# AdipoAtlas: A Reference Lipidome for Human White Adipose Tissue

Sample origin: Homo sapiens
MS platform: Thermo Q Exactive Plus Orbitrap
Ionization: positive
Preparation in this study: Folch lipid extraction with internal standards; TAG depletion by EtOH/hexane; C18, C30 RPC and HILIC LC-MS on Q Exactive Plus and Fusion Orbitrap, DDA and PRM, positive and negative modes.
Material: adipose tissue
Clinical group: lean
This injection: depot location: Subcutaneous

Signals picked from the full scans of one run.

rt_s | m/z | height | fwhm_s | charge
211 | 177.981 | 1.9e6 | 75 | -
211 | 605.080 | 5.1e5 | 15 | 3
211 | 659.482 | 4.2e5 | 11 | 1
211 | 633.892 | 2.9e5 | 13 | -
211 | 898.602 | 2.4e5 | 32 | -
211 | 631.916 | 2.0e6 | 48 | 2
211 | 335.725 | 2.0e6 | 11 | -
211 | 162.969 | 1.1e6 | 53 | -
211 | 645.932 | 8.8e5 | 24 | 1
211 | 694.466 | 3.3e5 | 20 | 2
211 | 202.014 | 2.6e5 | 30 | -
211 | 333.207 | 2.2e5 | 12 | -
212 | 158.973 | 2.5e6 | 74 | -
212 | 219.175 | 4.6e5 | 13 | -
212 | 623.767 | 2.9e5 | 5 | -
212 | 170.027 | 2.4e5 | 40 | -
213 | 176.023 | 1.7e6 | 71 | -
213 | 184.003 | 3.2e5 | 33 | -
213 | 681.459 | 4.9e5 | 36 | -
213 | 214.097 | 3.0e5 | 7 | -
213 | 623.453 | 2.9e5 | 10 | -
213 | 329.187 | 2.2e5 | 7 | -
214 | 151.098 | 1.3e6 | 2 | -
214 | 153.114 | 1.2e6 | 2 | -
214 | 165.114 | 7.1e5 | 3 | -
214 | 190.109 | 4.6e5 | 4 | -
214 | 214.084 | 3.8e5 | 12 | -
214 | 204.125 | 2.6e5 | 3 | -
214 | 179.129 | 2.4e5 | 7 | -
214 | 228.232 | 1.4e6 | 6 | 1
214 | 193.986 | 9.9e5 | 66 | -
215 | 466.276 | 2.4e5 | 52 | -
215 | 198.997 | 2.3e5 | 13 | -
215 | 388.394 | 3.6e5 | 5 | -
215 | 668.446 | 3.5e5 | 47 | -
215 | 163.969 | 3.3e5 | 51 | -
216 | 214.085 | 3.5e5 | 6 | -
217 | 214.095 | 3.1e5 | 22 | -
217 | 298.347 | 1.0e6 | 6 | 1
218 | 228.069 | 6.1e5 | 314 | -
218 | 605.749 | 2.6e5 | 15 | -
218 | 667.443 | 1.2e6 | 47 | -
218 | 153.114 | 9.7e5 | 2 | -
218 | 151.098 | 8.5e5 | 2 | -
218 | 165.114 | 5.6e5 | 2 | -
218 | 190.109 | 3.7e5 | 4 | -
218 | 167.129 | 3.2e5 | 3 | -
218 | 806.607 | 3.0e5 | 9 | -
218 | 164.092 | 2.9e5 | 82 | -
218 | 199.006 | 2.4e5 | 9 | -
218 | 198.997 | 2.4e5 | 3 | -
219 | 774.543 | 2.2e6 | 11 | 1
219 | 681.960 | 4.1e5 | 29 | -
219 | 629.433 | 3.4e5 | 18 | 3
219 | 402.226 | 2.9e5 | 25 | -
219 | 340.209 | 2.8e5 | 5 | -
220 | 360.363 | 8.2e5 | 5 | 1
220 | 394.749 | 4.5e5 | 8 | -
220 | 785.414 | 2.8e5 | 25 | -
220 | 359.714 | 5.6e5 | 24 | -
220 | 395.757 | 4.8e5 | 10 | 2
221 | 306.291 | 2.6e6 | 5 | 1
221 | 790.505 | 4.2e5 | 10 | -
221 | 788.489 | 4.0e5 | 9 | -
222 | 449.222 | 9.4e5 | 16 | -
222 | 214.085 | 4.1e5 | 6 | -
222 | 762.544 | 4.0e5 | 9 | -
222 | 770.525 | 3.4e5 | 8 | 2
222 | 153.114 | 1.6e6 | 2 | -
222 | 151.098 | 1.5e6 | 2 | 1
222 | 163.098 | 1.1e6 | 2 | -
222 | 165.114 | 1.1e6 | 2 | -
222 | 178.109 | 6.8e5 | 5 | -
222 | 192.125 | 6.5e5 | 5 | -
222 | 167.129 | 6.3e5 | 2 | -
222 | 190.109 | 5.5e5 | 3 | -
222 | 180.125 | 4.9e5 | 2 | -
222 | 155.129 | 4.3e5 | 2 | -
222 | 176.093 | 3.9e5 | 3 | -
222 | 194.140 | 3.8e5 | 7 | -
222 | 161.082 | 3.2e5 | 3 | -
222 | 219.135 | 3.0e5 | 3 | -
222 | 152.118 | 2.9e5 | 5 | -
222 | 899.104 | 2.8e5 | 27 | -
222 | 179.129 | 2.8e5 | 5 | -
222 | 167.093 | 2.8e5 | 5 | -
222 | 181.109 | 2.4e5 | 3 | -
222 | 617.399 | 2.2e5 | 29 | -
222 | 217.120 | 2.2e5 | 3 | -
223 | 400.250 | 1.2e6 | 25 | -
223 | 620.424 | 2.7e5 | 8 | -
223 | 780.459 | 2.2e6 | 23 | -
223 | 390.733 | 1.5e6 | 24 | -
223 | 781.594 | 1.3e6 | 10 | 1
223 | 270.316 | 1.1e6 | 6 | 1
223 | 453.344 | 1.0e6 | 11 | 1
223 | 244.264 | 8.9e5 | 6 | 1
223 | 772.525 | 7.0e5 | 10 | 1
223 | 764.559 | 5.6e5 | 9 | -
223 | 766.575 | 4.8e5 | 11 | 1
223 | 771.531 | 3.1e5 | 6 | 2
223 | 552.411 | 2.9e5 | 9 | -
223 | 913.120 | 2.2e5 | 6 | -
224 | 762.473 | 5.2e5 | 11 | 1
224 | 324.202 | 3.1e5 | 13 | -
224 | 484.283 | 2.5e5 | 8 | -
225 | 427.240 | 2.5e6 | 14 | 1
225 | 780.591 | 2.2e6 | 13 | -
225 | 697.441 | 9.0e5 | 22 | -
225 | 401.724 | 8.5e5 | 27 | -
225 | 781.463 | 8.4e5 | 22 | 1
225 | 368.211 | 6.0e5 | 13 | -
225 | 710.417 | 5.2e5 | 37 | -
225 | 242.284 | 5.1e5 | 4 | -
225 | 736.528 | 4.6e5 | 8 | 1
225 | 654.932 | 3.6e5 | 12 | -
225 | 530.288 | 3.5e5 | 8 | -
225 | 756.509 | 3.2e5 | 7 | 2
225 | 791.509 | 2.3e5 | 11 | -
225 | 221.170 | 1.3e6 | 7 | 2
225 | 524.380 | 6.4e5 | 10 | 1
225 | 391.235 | 5.8e5 | 23 | -
225 | 629.099 | 4.0e5 | 7 | -
225 | 743.501 | 2.5e5 | 6 | 2
226 | 746.510 | 1.5e6 | 9 | 1
226 | 381.741 | 4.4e5 | 12 | 2
226 | 619.755 | 3.7e5 | 27 | -
226 | 667.945 | 8.2e5 | 51 | -
227 | 230.248 | 9.3e5 | 6 | 1
227 | 214.096 | 3.7e5 | 2 | -
227 | 920.616 | 2.5e5 | 19 | 2
228 | 193.986 | 8.1e5 | 3 | -
228 | 620.090 | 4.5e5 | 19 | -
228 | 206.129 | 1.2e6 | 7 | 1
228 | 659.983 | 2.9e5 | 11 | 2
229 | 792.554 | 7.5e5 | 11 | 1
229 | 790.537 | 6.0e5 | 11 | 1
229 | 795.573 | 4.9e5 | 10 | -
229 | 256.264 | 2.6e5 | 21 | -
229 | 710.512 | 2.4e5 | 10 | 1
230 | 214.084 | 4.1e5 | 10 | -
231 | 764.523 | 1.1e6 | 9 | -
231 | 794.570 | 9.0e5 | 11 | -
231 | 256.275 | 3.3e5 | 5 | -
231 | 754.540 | 2.9e5 | 7 | 1
231 | 698.444 | 2.6e5 | 11 | -
231 | 742.528 | 2.6e5 | 4 | -
232 | 151.098 | 1.0e6 | 3 | -
232 | 165.114 | 5.3e5 | 4 | -
232 | 645.466 | 2.7e5 | 5 | -
232 | 364.225 | 2.2e5 | 25 | -
232 | 731.579 | 2.0e6 | 15 | 1
232 | 754.575 | 1.7e6 | 13 | 1
232 | 212.074 | 1.7e6 | 135 | -
232 | 765.527 | 5.7e5 | 9 | -
232 | 796.586 | 5.1e5 | 12 | 1
232 | 339.159 | 2.8e5 | 4 | -
232 | 782.608 | 2.6e5 | 12 | 1
232 | 198.997 | 2.3e5 | 12 | -
233 | 701.393 | 2.5e5 | 13 | 1
233 | 272.259 | 8.7e5 | 6 | 1
233 | 756.592 | 4.4e5 | 15 | 1
234 | 214.085 | 3.9e5 | 15 | -
235 | 496.348 | 2.1e6 | 9 | 1
235 | 348.723 | 2.4e6 | 23 | 2
235 | 714.544 | 1.1e6 | 10 | 1
235 | 738.507 | 3.9e5 | 11 | 1
235 | 214.095 | 3.8e5 | 11 | -
236 | 696.438 | 2.5e6 | 23 | -
236 | 716.559 | 8.3e5 | 13 | 1
236 | 698.512 | 6.3e5 | 10 | 1
236 | 501.304 | 5.1e5 | 8 | 1
236 | 228.244 | 4.1e5 | 6 | -
236 | 772.586 | 3.5e5 | 10 | -
236 | 400.751 | 2.7e5 | 8 | -
236 | 355.220 | 7.3e5 | 12 | -
236 | 321.290 | 5.7e5 | 6 | -
236 | 202.217 | 3.7e5 | 6 | -
237 | 214.096 | 2.5e5 | 3 | -
237 | 326.378 | 1.2e6 | 6 | 1
237 | 692.407 | 3.1e5 | 15 | -
238 | 346.707 | 2.9e5 | 10 | -
238 | 770.571 | 7.9e5 | 9 | 1
238 | 193.071 | 4.8e5 | 8 | -
238 | 716.981 | 2.6e5 | 19 | -
238 | 369.741 | 2.3e5 | 11 | -
238 | 198.997 | 2.2e5 | 11 | -
239 | 674.512 | 1.6e6 | 8 | 1
239 | 239.212 | 1.1e6 | 5 | 1
239 | 748.576 | 5.9e5 | 11 | 1
239 | 340.394 | 5.0e5 | 5 | 1
239 | 754.443 | 4.6e5 | 27 | -
239 | 688.528 | 3.7e5 | 10 | 1
239 | 355.722 | 3.3e5 | 10 | -
239 | 758.607 | 2.7e5 | 18 | 1
240 | 306.279 | 9.9e5 | 5 | 1
240 | 316.212 | 6.1e5 | 6 | 1
240 | 209.201 | 5.4e5 | 5 | 1
240 | 219.018 | 8.1e5 | 9 | -
240 | 210.097 | 7.6e5 | 8 | -
240 | 215.053 | 4.0e5 | 7 | -
241 | 391.754 | 2.6e5 | 13 | -
241 | 443.273 | 4.1e5 | 20 | -
241 | 634.765 | 3.6e5 | 29 | -
241 | 730.540 | 2.6e5 | 7 | 1
242 | 158.973 | 2.3e6 | 6 | -
242 | 653.929 | 2.1e6 | 51 | -
242 | 299.344 | 6.6e5 | 5 | 1
242 | 178.109 | 4.8e5 | 6 | -
242 | 703.973 | 4.5e5 | 31 | -
242 | 732.555 | 3.2e5 | 10 | -
242 | 488.289 | 3.1e5 | 7 | -
242 | 644.109 | 3.0e5 | 13 | 3
242 | 179.093 | 2.5e5 | 9 | -
242 | 161.082 | 2.3e5 | 16 | -
242 | 217.120 | 2.3e5 | 8 | -
242 | 155.129 | 2.2e5 | 9 | -
242 | 689.456 | 1.3e6 | 43 | -
242 | 676.529 | 4.3e5 | 12 | -
243 | 312.363 | 1.4e6 | 5 | 1
243 | 214.095 | 4.1e5 | 16 | -
244 | 214.085 | 4.3e5 | 12 | -
245 | 711.567 | 1.4e6 | 10 | 1
245 | 714.507 | 3.3e5 | 9 | -
245 | 690.961 | 2.2e5 | 16 | -
245 | 369.384 | 4.5e5 | 7 | 1
245 | 643.774 | 2.7e5 | 10 | -
245 | 704.523 | 2.4e5 | 9 | 1
246 | 378.746 | 2.8e5 | 11 | -
246 | 282.155 | 1.7e6 | 10 | 1
246 | 658.450 | 2.2e5 | 9 | -
247 | 336.290 | 2.2e6 | 5 | 1
247 | 690.507 | 1.1e6 | 9 | 1
247 | 265.128 | 3.9e5 | 9 | -
247 | 681.495 | 3.1e5 | 15 | 2
247 | 199.006 | 2.5e5 | 16 | -
248 | 270.316 | 1.6e6 | 5 | 1
248 | 635.100 | 2.5e5 | 25 | -
248 | 703.472 | 5.1e5 | 45 | -
248 | 174.185 | 4.2e5 | 5 | -
249 | 287.110 | 5.9e5 | 11 | -
249 | 596.437 | 4.3e5 | 7 | 1
249 | 198.996 | 2.4e5 | 7 | -
249 | 692.524 | 3.0e5 | 9 | 1
249 | 704.560 | 2.8e5 | 11 | -
249 | 605.749 | 2.4e5 | 4 | -
250 | 217.012 | 2.6e5 | 48 | -
251 | 690.459 | 4.5e5 | 41 | -
251 | 634.431 | 3.5e5 | 15 | -
251 | 198.996 | 2.5e5 | 6 | -
252 | 411.234 | 1.9e6 | 12 | -
252 | 471.267 | 1.4e6 | 12 | 1
252 | 493.249 | 1.1e6 | 11 | -
252 | 689.958 | 1.0e6 | 40 | -
253 | 256.300 | 2.5e5 | 7 | -
253 | 153.114 | 1.1e6 | 4 | -
253 | 151.098 | 1.0e6 | 9 | -
253 | 165.114 | 7.7e5 | 3 | -
253 | 163.098 | 7.1e5 | 5 | -
253 | 177.114 | 2.8e5 | 4 | -
254 | 412.237 | 3.9e5 | 12 | -
254 | 242.284 | 3.5e5 | 5 | -
255 | 568.406 | 9.2e5 | 7 | 1
255 | 302.196 | 7.1e5 | 21 | 1
255 | 424.239 | 3.8e5 | 15 | -
255 | 655.905 | 3.3e5 | 9 | -
255 | 214.096 | 3.0e5 | 2 | -
256 | 678.420 | 2.8e5 | 27 | -
256 | 163.967 | 2.8e5 | 97 | -
257 | 326.218 | 6.3e5 | 6 | 1
258 | 370.736 | 1.4e6 | 15 | 1
258 | 325.228 | 1.0e6 | 5 | 1
258 | 380.252 | 8.1e5 | 20 | -
258 | 381.727 | 6.8e5 | 15 | -
258 | 229.191 | 5.3e5 | 6 | -
258 | 413.248 | 3.5e5 | 12 | 2
258 | 738.994 | 2.9e5 | 26 | -
258 | 219.175 | 5.1e5 | 10 | 1
259 | 431.724 | 2.2e5 | 21 | -
260 | 405.214 | 1.7e6 | 12 | 1
260 | 740.464 | 1.1e6 | 21 | 1
260 | 676.444 | 1.0e6 | 47 | -
260 | 423.737 | 7.6e5 | 21 | 1
260 | 824.485 | 7.5e5 | 23 | -
260 | 312.326 | 6.1e5 | 15 | -
260 | 371.238 | 5.4e5 | 12 | -
260 | 382.228 | 2.8e5 | 9 | -
260 | 426.215 | 2.7e5 | 10 | -
260 | 400.379 | 8.8e5 | 5 | 1
260 | 176.989 | 3.0e5 | 139 | -
261 | 214.084 | 4.5e5 | 13 | -
261 | 214.095 | 2.5e5 | 11 | -
261 | 658.784 | 2.5e5 | 17 | -
261 | 161.968 | 1.2e6 | 176 | -
262 | 825.489 | 3.1e5 | 22 | 1
263 | 412.746 | 8.4e5 | 22 | -
263 | 725.485 | 6.3e5 | 37 | -
263 | 313.322 | 4.0e5 | 5 | -
263 | 217.050 | 1.9e6 | 27 | -
263 | 158.978 | 1.1e6 | 179 | -
263 | 214.085 | 5.1e5 | 8 | -
263 | 238.217 | 3.7e5 | 5 | -
264 | 377.735 | 5.6e5 | 11 | -
265 | 675.942 | 2.6e6 | 46 | -
265 | 545.330 | 6.4e5 | 7 | 1
265 | 166.052 | 6.3e5 | 111 | -
265 | 677.918 | 3.9e5 | 37 | 1
265 | 738.492 | 3.3e5 | 32 | -
265 | 372.348 | 9.7e5 | 5 | 1
265 | 725.986 | 4.5e5 | 40 | -
265 | 649.106 | 3.2e5 | 27 | -
266 | 377.233 | 1.4e6 | 12 | -
266 | 386.239 | 5.1e5 | 43 | -
267 | 713.947 | 2.4e5 | 14 | -
267 | 711.971 | 1.0e6 | 47 | 2
267 | 210.059 | 8.3e5 | 117 | -
267 | 204.196 | 8.0e5 | 6 | 1
267 | 699.931 | 4.4e5 | 42 | 2
267 | 676.945 | 4.1e5 | 34 | -
267 | 465.286 | 2.9e5 | 9 | 2
267 | 368.720 | 2.7e5 | 12 | -
267 | 510.804 | 2.4e5 | 11 | -
268 | 200.237 | 1.6e6 | 5 | 1
268 | 367.275 | 3.7e5 | 5 | 1
268 | 703.508 | 2.4e5 | 10 | -
268 | 162.969 | 1.3e6 | 137 | -
268 | 214.084 | 3.9e5 | 6 | -
268 | 214.095 | 3.4e5 | 18 | -
268 | 184.141 | 2.3e5 | 2 | -
268 | 175.001 | 2.2e5 | 102 | -
269 | 430.390 | 2.1e6 | 6 | 1
269 | 178.109 | 5.4e5 | 4 | -
270 | 202.180 | 1.6e6 | 6 | 1
270 | 151.098 | 1.3e6 | 3 | -
270 | 163.098 | 6.6e5 | 3 | -
270 | 190.109 | 3.7e5 | 4 | -
270 | 176.093 | 3.3e5 | 5 | -
271 | 153.114 | 1.3e6 | 3 | -
271 | 165.114 | 8.0e5 | 4 | -
271 | 192.125 | 7.7e5 | 2 | -
271 | 167.129 | 4.7e5 | 3 | -
271 | 194.140 | 4.0e5 | 4 | -
271 | 155.129 | 2.6e5 | 4 | -
272 | 428.374 | 1.6e6 | 6 | 1
272 | 297.942 | 3.8e5 | 89 | -
272 | 377.726 | 2.5e5 | 9 | -
273 | 207.186 | 6.1e5 | 5 | 1
273 | 761.007 | 2.7e5 | 10 | -
273 | 702.409 | 2.6e5 | 12 | 2
273 | 179.978 | 3.8e5 | 168 | -
273 | 426.358 | 2.4e5 | 6 | -
273 | 661.425 | 2.4e5 | 25 | -
274 | 285.290 | 1.2e6 | 6 | 1
274 | 176.983 | 9.3e5 | 189 | -
275 | 711.469 | 1.3e6 | 47 | -
275 | 203.996 | 1.1e6 | 131 | -
275 | 182.032 | 9.3e5 | 90 | -
275 | 222.055 | 3.9e5 | 3 | -
275 | 640.464 | 2.9e5 | 7 | 1
276 | 160.974 | 4.1e5 | 120 | -
277 | 199.006 | 2.9e5 | 67 | -
277 | 217.050 | 2.0e6 | 23 | -
277 | 326.181 | 4.2e5 | 7 | -
277 | 214.095 | 3.8e5 | 19 | -
277 | 202.073 | 3.1e5 | 93 | -
277 | 279.932 | 3.1e5 | 85 | -
278 | 218.010 | 4.2e5 | 111 | -
278 | 649.441 | 3.1e5 | 26 | -
278 | 331.137 | 2.4e5 | 7 | -
279 | 177.981 | 2.2e6 | 115 | -
279 | 408.252 | 9.9e5 | 50 | 1
279 | 201.997 | 7.5e5 | 176 | 1
279 | 322.957 | 4.5e5 | 76 | -
279 | 748.000 | 4.2e5 | 40 | -
279 | 185.022 | 3.3e5 | 69 | -
280 | 320.958 | 1.0e6 | 88 | -
280 | 205.994 | 5.6e5 | 103 | -
280 | 204.994 | 5.6e5 | 157 | -
280 | 314.342 | 4.2e5 | 16 | -
280 | 510.302 | 3.9e5 | 39 | -
280 | 399.739 | 4.2e5 | 48 | -
280 | 374.327 | 2.5e5 | 6 | -
280 | 274.937 | 2.2e5 | 80 | -
281 | 201.072 | 2.0e6 | 117 | -
281 | 282.191 | 1.1e6 | 6 | 1
281 | 153.114 | 7.8e5 | 3 | -
281 | 698.958 | 4.4e5 | 42 | -
281 | 190.109 | 2.9e5 | 2 | -
282 | 151.098 | 6.9e5 | 3 | -
282 | 164.967 | 6.3e5 | 131 | -
282 | 214.085 | 4.0e5 | 21 | -
282 | 165.114 | 3.7e5 | 3 | -
282 | 178.109 | 3.6e5 | 2 | -
282 | 192.125 | 2.7e5 | 2 | -
283 | 612.432 | 6.5e5 | 6 | 1
283 | 733.984 | 9.9e5 | 43 | -
283 | 747.498 | 5.4e5 | 42 | -
283 | 282.014 | 4.3e5 | 94 | -
283 | 408.754 | 3.8e5 | 52 | -
284 | 760.506 | 3.3e5 | 35 | -
